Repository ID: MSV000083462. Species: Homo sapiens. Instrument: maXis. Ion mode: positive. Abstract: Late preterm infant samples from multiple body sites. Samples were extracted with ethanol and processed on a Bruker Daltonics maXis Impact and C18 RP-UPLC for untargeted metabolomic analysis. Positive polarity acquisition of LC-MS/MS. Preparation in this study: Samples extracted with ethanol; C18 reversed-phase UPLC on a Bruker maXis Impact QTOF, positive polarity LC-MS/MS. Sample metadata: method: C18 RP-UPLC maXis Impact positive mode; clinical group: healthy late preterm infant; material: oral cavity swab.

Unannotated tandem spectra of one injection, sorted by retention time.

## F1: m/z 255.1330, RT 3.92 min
149.0655=100.00
105.0389=93.02
121.0345=18.04
150.0682=8.86
151.0827=7.93
95.0524=7.60
106.0431=6.60
197.0214=4.64
133.1061=4.55
107.0901=4.47
123.1205=4.39
123.0489=4.35

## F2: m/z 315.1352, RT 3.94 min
149.0658=100.00
105.0379=38.38
107.0534=33.81
133.0701=8.83
150.0692=8.05

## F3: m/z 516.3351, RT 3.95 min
89.0637=100.00
305.1462=98.14
133.0917=95.17
211.1772=39.82
102.0723=35.57
306.1505=26.46
124.0859=25.95
177.1205=24.55
73.0335=21.48
80.0581=16.81
193.1657=15.49
233.0898=15.10
127.0448=11.73
175.1580=10.06

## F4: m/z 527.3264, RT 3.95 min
133.0915=100.00
89.0636=61.38
177.1187=49.02
102.0730=20.48
124.0865=18.01
166.0972=11.27
87.0472=10.88
181.0560=10.83
144.0820=10.60
524.2108=10.36
524.3404=10.21
525.2774=10.21
80.0588=9.45
221.1498=7.17

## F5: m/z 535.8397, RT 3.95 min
133.0915=100.00
89.0633=91.55
177.1188=48.86
144.0836=36.19
166.0982=26.18
124.0858=24.68
533.3074=17.90
277.1061=16.72
102.0717=15.23
337.1194=15.17
233.0850=13.50
221.1509=12.68
309.1782=12.56
155.1051=12.44

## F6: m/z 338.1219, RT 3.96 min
338.1207=100.00
215.0304=88.97
275.0682=83.87
336.2006=72.01
105.0371=71.75
285.0752=57.34
197.0188=49.43
257.0583=49.43
277.1068=47.74
297.0546=46.33
93.0734=41.52
151.0817=40.11
149.0635=38.42
81.0733=38.14

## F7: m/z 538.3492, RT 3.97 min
133.0916=100.00
89.0637=86.23
124.0860=38.38
337.1183=33.89
102.0727=31.08
177.1203=27.22
87.0486=19.65
80.0587=19.17
277.1073=14.38
73.0323=12.77
155.1055=11.81
535.3124=11.21
325.1397=8.96
134.0948=8.37

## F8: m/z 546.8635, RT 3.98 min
337.1184=100.00
133.0913=60.84
89.0636=51.90
177.1194=23.49
338.1211=17.07
233.0874=16.65
124.0864=10.69
102.0713=10.41
144.0834=8.57
221.1461=7.93
155.1065=6.58
134.0956=6.48
87.0487=5.61
166.0978=5.13

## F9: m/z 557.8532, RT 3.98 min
133.0913=100.00
89.0635=68.76
177.1198=54.89
277.1067=50.51
144.0828=44.35
259.0955=23.97
166.0972=23.60
221.1462=23.11
555.2123=19.53
188.1112=14.00
102.0736=13.40
155.1048=12.20
241.0837=11.36
134.0942=9.92

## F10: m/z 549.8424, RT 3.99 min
337.1181=100.00
133.0917=28.54
338.1216=22.30
89.0636=21.00
233.0875=16.72
177.1199=11.65
277.1046=5.19
102.0725=4.58
339.1225=4.13

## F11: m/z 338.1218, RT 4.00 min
338.1230=100.00
105.0378=75.16
215.0307=52.33
336.2013=48.90
261.1133=47.26
275.0673=29.94
219.1079=29.53
133.1064=29.13
201.0308=28.51
95.0894=27.49
197.0183=26.27
125.0619=25.65
267.0674=25.47
163.0851=25.27

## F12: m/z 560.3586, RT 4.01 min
133.0916=100.00
89.0638=81.88
337.1186=50.20
177.1197=42.11
102.0726=36.21
124.0868=31.01
87.0476=19.30
80.0590=16.47
155.1046=11.60
338.1216=9.28
249.1565=9.10
146.0997=8.92
131.0755=8.33
111.0765=8.00

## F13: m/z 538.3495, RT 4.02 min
261.1120=100.00
243.0997=49.02
337.1180=15.17
262.1155=14.09
225.0891=12.30
259.0969=12.05
536.3136=11.03
535.3113=10.96
89.0626=10.77
327.1553=10.26
381.1670=9.56
279.1654=9.31
536.2772=8.61
315.1310=7.52

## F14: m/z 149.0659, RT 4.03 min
105.0387=100.00
95.0531=37.38
77.0428=22.95
149.0651=10.28
106.0419=8.25

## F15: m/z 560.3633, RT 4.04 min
337.1190=100.00
89.0638=43.21
133.0903=36.43
249.1536=18.74
149.0668=16.78
338.1214=15.67
349.2108=14.28
233.0878=11.93
349.1765=11.10
335.1925=9.93
102.0718=9.87
124.0861=9.31
73.0321=8.87
557.3250=8.76

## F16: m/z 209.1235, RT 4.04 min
105.0381=100.00
149.0655=40.65
95.0534=10.74
77.0419=7.31

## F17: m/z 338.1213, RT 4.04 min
338.1230=100.00
215.0325=71.07
336.2026=61.50
137.0642=45.40
163.0818=40.23
105.0390=36.21
133.1073=32.19
135.0885=30.46
197.0246=28.73
157.1046=26.44
193.1292=25.47
289.1090=22.04
319.2006=22.04
147.0890=21.65

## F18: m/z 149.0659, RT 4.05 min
105.0395=100.00
95.0535=34.50
77.0423=26.73
149.0660=12.15
106.0418=5.74

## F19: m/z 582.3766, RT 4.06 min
133.0911=100.00
89.0631=94.34
102.0720=60.84
177.1200=44.92
267.1668=38.26
124.0858=33.81
337.1183=33.57
80.0585=18.65
131.0765=17.65
73.0320=16.52
146.1008=14.26
155.1080=14.26
338.1223=11.82
134.0926=11.71

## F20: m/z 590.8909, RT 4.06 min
133.0913=100.00
89.0632=61.18
177.1190=56.30
144.0823=22.90
102.0723=20.80
337.1194=17.66
155.1037=12.83
124.0881=12.50
134.0945=11.99
87.0494=11.52
307.1786=10.26
221.1451=9.98
365.1517=9.13
283.1804=8.99

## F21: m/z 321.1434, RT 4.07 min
321.1454=100.00
123.0833=26.51
149.1010=25.07
123.0474=21.20
197.0230=19.06
215.0362=18.91
145.1115=18.48
259.1011=17.63
179.0106=17.19
95.0913=15.33
109.1068=15.04
305.1828=14.90
107.0530=14.18
105.0355=14.04

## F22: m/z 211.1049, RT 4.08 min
105.0383=100.00
149.0657=41.36
95.0532=10.79
106.0413=6.57
77.0415=4.38

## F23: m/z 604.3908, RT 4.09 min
133.0912=100.00
89.0639=58.25
177.1190=37.77
102.0723=33.35
124.0863=23.32
365.1518=22.06
146.0994=17.43
155.1067=13.43
337.1182=11.37
87.0481=10.22
289.1541=9.04
80.0608=8.47
73.0310=7.44
134.0936=7.44

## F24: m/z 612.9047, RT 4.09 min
133.0917=100.00
89.0638=66.99
177.1197=51.56
281.1640=30.96
144.0827=20.00
124.0852=17.97
221.1490=14.11
611.3498=13.67
337.1197=13.48
305.1692=10.68
87.0489=10.44
149.0650=10.14
283.1822=9.18
155.1045=8.60

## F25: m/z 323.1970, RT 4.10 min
323.1953=100.00
321.1817=8.46
305.1848=5.93
249.1566=3.52
321.1434=3.41
147.0880=3.38
197.0174=3.23
95.0883=3.18
137.1023=3.16
215.0329=2.99
135.0850=2.78
167.0739=2.41
159.0853=2.30
145.1042=2.29

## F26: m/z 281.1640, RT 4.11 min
211.0842=100.00
197.0683=30.86
107.0528=27.05
263.2214=21.07
225.0988=17.50
212.0871=15.49
183.0874=13.60
207.0891=11.52
165.0773=10.74
199.0835=9.72
193.0716=8.78
281.1662=8.19
239.1168=7.15
215.0316=6.68

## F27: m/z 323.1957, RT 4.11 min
323.1955=100.00
321.1815=11.96
249.1577=7.30
305.1877=7.30
123.0856=5.20
109.1052=4.79
135.0880=4.79
235.0813=3.37
147.0878=3.26
149.0662=3.20
113.0643=3.18
187.1152=3.18
165.0954=3.02
271.1802=2.85

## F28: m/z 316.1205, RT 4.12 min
149.0659=100.00
105.0380=38.72
107.0533=17.14
150.0695=14.59
133.0703=13.34

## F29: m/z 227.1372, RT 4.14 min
95.0898=100.00
145.1080=94.82
163.1183=93.60
93.0742=91.75
135.1231=75.93
107.0902=66.16
79.0577=56.74
105.0412=47.97
107.0543=47.68
149.0661=45.26
81.0731=42.38
117.0746=38.28
105.0739=34.67
91.0583=34.59

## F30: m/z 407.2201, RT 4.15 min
407.2198=100.00
251.1349=62.30
237.1690=29.66
405.2029=22.89
293.1470=16.78
219.1576=13.16
107.0527=12.05
389.2084=11.61
405.2432=11.16
252.1407=9.37
215.0328=7.98
191.1629=5.91
233.1256=5.78
301.1029=5.26

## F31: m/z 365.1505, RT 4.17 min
365.1510=100.00
363.1930=58.89
107.0544=22.62
147.0858=22.62
135.0864=21.94
249.1547=21.74
349.2162=19.90
109.0691=19.70
99.0488=17.76
204.0526=17.27
107.0892=15.43
197.0204=14.26
105.0379=13.49
149.1036=13.01

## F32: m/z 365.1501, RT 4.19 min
365.1516=100.00
363.1967=48.37
249.1558=32.27
363.2305=24.32
349.2150=21.06
125.1014=20.43
107.0909=17.45
107.0541=17.36
123.0849=16.36
105.0382=15.64
111.0845=15.56
95.0892=14.83
135.0857=14.47
149.0640=13.47

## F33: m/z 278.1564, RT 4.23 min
247.0952=100.00
221.1147=79.88
265.1073=48.27
229.0836=46.00
155.1123=39.77
203.1030=32.30
185.0920=29.03
219.0985=24.33
95.0894=20.09
211.0730=18.76
201.0896=14.81
133.0211=11.27
175.0700=11.27
137.1027=10.86

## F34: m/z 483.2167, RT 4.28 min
483.2173=100.00
481.2953=20.80
259.0983=18.15
481.2549=17.77
481.2032=17.22
233.0887=12.72
367.1891=10.00
105.0381=9.81
285.1170=8.27
385.2055=8.21
480.2720=8.09
480.3222=7.84
215.0350=7.78
135.0853=5.99

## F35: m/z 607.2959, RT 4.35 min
145.0551=100.00
127.0436=75.68
103.0429=58.35
107.0534=32.52
163.0663=25.71
349.1917=19.12
85.0326=13.21
391.2059=13.16
373.1924=12.87
173.0677=12.79
307.1809=12.37
337.1188=11.90
169.0564=11.47
187.0676=10.17

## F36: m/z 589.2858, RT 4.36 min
107.0538=100.00
127.0439=69.78
337.1163=25.39
103.0426=19.70
145.0536=19.36
351.1559=16.20
189.1335=15.78
365.1523=14.44
133.0697=12.55
283.1826=11.78
284.1800=10.87
109.0327=10.59
335.1984=10.52
381.2073=10.38

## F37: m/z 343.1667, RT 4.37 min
105.0374=100.00
163.0816=93.46
164.0856=12.16
127.1173=9.91
123.0857=6.45
149.1005=6.40
153.0964=6.40
125.0997=5.99
109.1054=5.89
97.0670=5.87
291.1207=5.32
95.0516=5.04
106.0425=4.89
155.1134=4.89

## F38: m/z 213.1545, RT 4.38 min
105.0381=100.00
149.0651=35.60
95.0520=10.44
106.0426=7.70
150.0683=5.76
77.0431=4.70

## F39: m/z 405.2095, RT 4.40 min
227.1361=100.00
149.1023=65.97
405.2055=58.11
125.1016=56.45
245.1467=42.72
123.0853=42.55
131.0891=41.36
217.1166=40.16
199.1052=38.96
143.0747=31.15
189.1190=26.81
125.0652=26.68
149.0671=26.56
107.0899=26.05

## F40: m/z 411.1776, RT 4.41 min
351.1551=100.00
411.1787=88.04
149.1020=82.76
291.1305=74.56
131.0915=59.72
409.2693=51.86
409.2360=37.50
125.1009=29.52
107.0913=25.81
149.0646=20.00
95.0539=19.91
105.0397=19.13
109.1048=18.27
137.1026=17.92

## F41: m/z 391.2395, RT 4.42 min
217.1530=100.00
157.0917=89.88
111.0845=89.13
231.1310=87.11
373.2378=85.00
245.1464=81.16
389.2073=76.66
125.1005=73.76
83.0888=62.84
213.1210=61.67
189.1202=58.34
97.1048=55.90
175.1031=54.31
171.1078=51.78

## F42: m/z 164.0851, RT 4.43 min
105.0388=100.00
95.0532=33.28
77.0422=17.38
106.0419=6.14

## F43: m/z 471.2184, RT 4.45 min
261.1197=100.00
309.1603=59.67
233.0870=38.79
235.0845=16.59
162.0733=16.17
161.0656=13.68
137.0651=13.65
262.1215=12.51
310.1631=12.26
267.1127=12.09
133.0706=10.41
277.1318=8.23
185.1039=7.66
229.0938=7.64

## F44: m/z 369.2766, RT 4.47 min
367.2232=100.00
277.2260=98.88
151.1181=82.52
147.1212=39.28
119.0924=39.09
109.1041=38.67
133.1063=36.47
81.0737=33.13
165.1338=30.93
229.1532=29.86
111.0842=26.25
107.0906=25.39
163.1174=25.32
145.1071=24.99

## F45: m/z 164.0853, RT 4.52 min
105.0391=100.00
95.0531=29.98
77.0424=19.40
106.0425=7.24

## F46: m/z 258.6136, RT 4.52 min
105.0378=100.00
215.0310=80.03
197.0197=48.39
163.0819=32.57
179.0089=30.96
160.9978=13.20
106.0415=10.42
216.0345=7.69
164.0856=6.05
95.0526=5.79
229.0484=5.01
198.0241=4.94
211.0366=4.93
233.0421=4.90

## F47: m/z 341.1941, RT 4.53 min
105.0376=100.00
163.0818=96.44
150.9901=16.15
209.0347=14.71
215.0314=12.48
247.0932=11.40
149.0176=10.94
253.0251=10.05
167.0281=9.50
106.0411=9.11
131.0065=8.64
258.1116=8.22
145.1087=6.99
191.0224=6.62

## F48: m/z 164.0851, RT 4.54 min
105.0393=100.00
95.0530=29.10
77.0422=20.69
106.0426=7.30

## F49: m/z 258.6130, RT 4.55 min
105.0376=100.00
215.0309=84.38
197.0198=60.89
163.0818=31.37
179.0087=29.98
160.9974=13.57
106.0409=11.57
216.0337=7.32
211.0356=6.54
198.0239=5.68
229.0475=5.56
95.0535=4.97
233.0420=4.59
151.0347=4.55

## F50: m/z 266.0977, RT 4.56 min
105.0380=100.00
150.9894=68.80
209.0334=41.26
169.0009=40.65
253.0248=24.39
77.0420=15.05
212.9949=14.25
148.9940=14.11
191.0246=11.08
95.0532=10.85
130.9828=10.68
163.0812=10.41
146.9807=9.25
235.0127=8.71

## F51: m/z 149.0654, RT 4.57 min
105.0392=100.00
95.0530=28.54
77.0421=23.49
149.0643=16.66
106.0416=10.42

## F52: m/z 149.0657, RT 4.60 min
105.0395=100.00
95.0532=30.57
77.0433=29.39
149.0647=19.69
106.0429=9.56

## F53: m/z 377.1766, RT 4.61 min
258.1116=100.00
215.0311=65.72
295.0968=50.54
197.0199=39.04
313.1080=26.71
197.0916=22.24
179.0086=21.77
105.0378=20.89
206.0971=13.01
209.0769=11.84
191.0666=11.00
277.0854=9.89
160.9979=8.97
145.0756=7.77

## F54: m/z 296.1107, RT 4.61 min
105.0383=100.00
163.0822=62.99
215.0306=46.61
197.0211=23.90
149.0672=20.89
179.0096=19.89
109.0691=10.73
125.1020=9.53
161.0005=7.46
123.0486=7.09
91.0583=6.84
216.0334=6.65
145.1081=6.34
119.0903=6.27

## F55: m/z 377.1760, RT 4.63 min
258.1117=100.00
215.0308=78.12
295.0965=56.93
197.0199=48.58
313.1075=31.81
105.0378=25.95
179.0084=25.78
197.0908=23.38
206.0961=13.59
209.0761=12.60
191.0662=11.29
160.9972=11.03
277.0851=10.33
145.0756=9.19

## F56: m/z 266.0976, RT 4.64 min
150.9901=100.00
169.0014=54.93
105.0380=53.86
212.9939=32.01
209.0334=30.66
253.0259=27.76
163.0815=13.35
130.9843=12.02
207.0403=10.99
148.9951=10.65
132.9785=10.24
235.0136=9.99
95.0533=8.95
151.9940=7.99

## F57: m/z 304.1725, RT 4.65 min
215.0302=100.00
197.0199=66.89
287.1275=65.87
269.1142=44.09
247.0936=41.09
105.0377=38.13
179.0086=34.16
231.0979=28.37
229.0829=23.22
295.0957=16.35
217.0838=14.47
271.1289=14.31
160.9969=12.96
191.0680=12.41

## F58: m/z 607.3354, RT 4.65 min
387.2191=100.00
369.2082=29.98
388.2216=17.96
366.1524=12.12
365.1499=9.41
287.1251=9.03
351.1965=9.03
261.1176=8.11
277.2262=7.28
370.2097=6.61
295.2357=6.07
607.3350=5.84
247.0928=5.55
269.1159=4.60

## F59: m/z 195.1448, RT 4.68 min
91.0576=100.00
81.0735=90.23
79.0574=68.75
93.0737=63.48
105.0743=46.09
105.0486=35.50
95.0524=27.71
107.0896=23.44
95.0894=23.35
131.0895=23.07
133.1076=20.61
135.1205=18.71
77.0422=16.17
129.0748=15.03

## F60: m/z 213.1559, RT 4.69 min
105.0382=100.00
81.0735=37.08
149.0659=36.50
79.0573=20.41
93.0729=19.74
107.0891=18.49
95.0892=17.18
91.0577=15.56
95.0531=15.41
105.0743=10.88
106.0399=8.62
77.0427=8.51
131.0907=8.36
133.1056=7.88

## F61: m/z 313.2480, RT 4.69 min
149.0651=100.00
105.0373=35.21
109.1054=12.02
147.1227=7.95
95.0894=7.89
149.1370=7.72
121.1048=7.39
107.0886=7.23
81.0734=7.22
93.0739=7.02
133.1052=6.90
150.0679=5.76
91.0583=5.65
173.1224=5.38

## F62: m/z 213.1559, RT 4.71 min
105.0374=100.00
149.0657=34.33
95.0533=10.24
81.0736=8.10
106.0408=7.39
77.0423=5.72
95.0888=4.76
135.1215=4.22

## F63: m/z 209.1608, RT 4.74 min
105.0379=100.00
149.0643=46.09
95.0512=12.09
77.0429=6.09
91.0570=5.12
107.0913=4.79
106.0409=4.53

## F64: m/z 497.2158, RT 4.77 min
261.1181=100.00
259.1030=71.14
497.2144=37.50
437.1936=35.96
377.1686=29.91
175.1174=17.10
117.0741=12.63
317.1440=11.80
262.1216=10.91
260.1052=10.75
438.1972=9.44
133.1054=6.63
257.1237=6.26
378.1742=5.27

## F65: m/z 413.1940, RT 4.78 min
149.0653=100.00
105.0375=20.92
125.0999=12.27
235.1402=11.97
175.1176=11.28
189.1188=7.85
150.0685=7.11
113.0631=6.92
147.0863=6.15
117.0726=5.90
411.2389=5.33
215.0307=5.05
133.1049=4.97
227.1371=4.91

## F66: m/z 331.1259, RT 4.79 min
149.0649=100.00
105.0376=34.89
331.1266=29.57
123.0851=8.54
150.0685=8.42
97.0682=7.32
81.0738=4.39
95.0894=4.32

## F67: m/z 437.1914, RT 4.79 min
435.1756=100.00
235.1399=54.05
175.1176=42.41
377.1672=39.82
435.2815=30.20
228.1384=26.81
245.1458=25.20
435.2517=24.79
227.1342=20.45
246.1498=18.88
437.1908=16.02
189.1189=14.95
317.1447=14.11
125.1007=13.70

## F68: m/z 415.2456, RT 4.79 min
125.1001=100.00
97.1049=40.94
171.1066=36.94
189.1185=34.16
415.2455=33.76
227.1342=31.96
149.0650=23.91
107.0887=15.65
105.0366=12.56
135.0851=12.16
83.0870=10.85
79.0589=8.51
126.1045=8.17
109.1059=8.04

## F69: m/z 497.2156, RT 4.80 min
259.1028=100.00
261.1177=53.56
260.1057=11.54
497.2157=11.25
437.1937=10.10
262.1227=7.53
377.1686=6.68
317.1458=4.70
175.1168=4.27
117.0741=4.08

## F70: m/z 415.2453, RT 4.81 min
125.0999=100.00
97.1043=47.92
189.1184=38.70
227.1342=29.32
107.0898=26.88
261.1180=26.05
415.2480=25.24
171.1071=24.98
149.0650=13.37
153.0966=12.10
259.0986=11.16
126.1036=10.16
83.0880=9.84
105.0374=8.99

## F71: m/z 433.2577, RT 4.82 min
227.1347=100.00
245.1463=87.16
125.1000=55.42
189.1184=55.03
171.1069=35.13
97.1045=28.56
246.1512=14.82
228.1387=12.47
397.2350=10.25
415.2499=9.87
153.0965=9.16
83.0887=9.01
190.1226=8.24
135.0847=7.65

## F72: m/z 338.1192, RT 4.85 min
215.0288=100.00
338.1150=94.52
105.0383=84.80
263.0887=84.36
133.1068=71.20
121.1056=68.64
125.0968=66.96
107.0885=63.16
245.0816=62.72
135.0853=56.36
197.0201=54.24
336.2647=52.56
183.1091=50.00
336.1900=48.32

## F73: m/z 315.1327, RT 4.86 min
149.0646=100.00
105.0371=33.72
209.0670=18.92
150.0672=9.65
253.0933=5.01
153.0750=4.78

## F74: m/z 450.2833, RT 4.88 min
227.1348=100.00
245.1459=61.04
125.0995=44.21
189.1173=35.42
415.2448=24.65
171.1074=23.85
228.1379=17.80
97.1052=15.84
397.2359=15.16
447.2535=12.29
447.2877=7.09
126.1018=6.84
263.0898=6.09
83.0902=5.95

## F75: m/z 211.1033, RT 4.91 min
105.0373=100.00
149.0639=54.88
95.0536=14.01
106.0406=7.64
77.0407=6.40
83.0526=6.05
150.0677=5.43
81.0736=4.91
79.0568=4.66
119.0879=4.43
105.0721=4.06

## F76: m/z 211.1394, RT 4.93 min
105.0371=100.00
149.0642=52.98
95.0520=11.37
77.0419=7.50
105.0738=5.78
81.0723=5.43
150.0695=5.35
81.0361=4.81
95.0909=4.43
67.0583=4.16

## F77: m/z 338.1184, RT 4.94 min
338.1194=100.00
247.0948=55.36
105.0364=52.37
229.1478=48.66
287.1255=47.41
149.0631=45.42
336.1929=44.93
336.2621=38.96
131.0898=36.97
95.0864=34.74
215.0318=34.00
318.2499=32.75
285.1087=30.76
151.0804=28.53

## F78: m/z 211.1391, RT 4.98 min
105.0371=100.00
149.0641=47.53
95.0528=21.77
91.0575=16.17
105.0715=14.23
83.0526=11.63
79.0580=10.63
81.0726=10.33
81.0361=9.77
77.0414=9.41
95.0884=8.49
106.0399=6.14
129.0740=5.41
93.0721=5.00

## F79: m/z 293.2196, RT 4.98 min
293.2211=100.00
95.0520=30.20
151.1132=15.39
163.1166=15.36
95.0893=11.69
81.0724=11.61
131.0893=11.38
121.0669=11.18
121.1059=10.46
119.0896=10.22
91.0570=9.78
149.1012=9.59
105.0734=9.39
93.0732=8.91

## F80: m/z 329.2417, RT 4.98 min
149.0642=100.00
211.1398=95.26
193.1281=86.13
293.2195=79.35
97.1041=33.76
107.0884=32.84
175.1167=31.13
157.1070=29.79
133.1054=27.76
125.0994=27.42
121.1044=25.78
109.1048=25.39
139.1160=24.10
157.1246=23.69

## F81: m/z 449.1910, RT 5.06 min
449.1906=100.00
333.1024=23.47
447.2495=7.25
227.1336=4.81
139.1159=4.63
334.1090=4.10
125.0993=4.08
241.1484=3.86
245.1442=3.67
171.1062=3.37
233.0868=3.05
259.1605=2.78
261.1138=2.63
105.0379=2.62

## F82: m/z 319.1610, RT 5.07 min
319.1622=100.00
197.1214=28.25
105.0379=11.49
151.0707=8.17
150.0672=7.46
149.0623=7.34
125.1006=5.02
317.1801=4.81
215.0272=4.69
107.0910=4.52
119.0892=3.81
135.0461=3.78
197.0187=3.61
91.0605=3.52

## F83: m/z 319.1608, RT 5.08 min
319.1596=100.00
197.1214=24.76
150.0663=14.51
149.0628=13.48
105.0379=12.73
95.0888=10.33
215.0297=7.98
151.0712=7.42
91.0575=5.68
197.0169=5.21
125.1003=4.89
151.0392=4.37
289.1364=4.18
217.0868=4.04

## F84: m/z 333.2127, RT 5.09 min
149.0643=100.00
105.0370=34.84
150.0666=11.44
333.2144=9.19

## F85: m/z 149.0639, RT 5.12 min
105.0378=100.00
95.0523=33.64
77.0419=21.55
149.0645=11.12
106.0405=7.51

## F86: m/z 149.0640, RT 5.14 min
105.0378=100.00
95.0523=29.13
77.0417=21.18
149.0645=14.76
106.0398=10.11

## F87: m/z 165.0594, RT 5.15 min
121.0334=100.00
105.0395=79.49
95.0519=30.93
77.0418=17.60
84.9621=15.71
165.0587=14.81
122.0355=10.17
106.0387=10.05
163.0323=7.20
91.0590=4.94
119.0053=4.58

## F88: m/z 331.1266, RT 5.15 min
149.0640=100.00
165.0593=66.06
121.0321=63.67
105.0365=28.08
150.0674=8.50
122.0349=5.46
166.0624=5.23
113.0628=4.30

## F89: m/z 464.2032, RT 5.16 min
149.0629=100.00
149.0284=30.20
387.2110=25.85
105.0374=21.18
461.2681=19.90
150.0675=12.83
462.2645=10.52
369.2004=10.39
461.2194=10.39
193.0867=9.98
197.0191=9.84
215.0291=9.84
125.0997=8.96
133.1037=8.89

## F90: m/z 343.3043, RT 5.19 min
240.2386=100.00
241.2419=14.23
105.0366=11.46
163.0796=9.29
183.1792=6.30

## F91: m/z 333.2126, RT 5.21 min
149.0637=100.00
105.0361=31.88
165.0578=13.76
150.0670=13.71
121.0327=7.03
333.2114=6.59
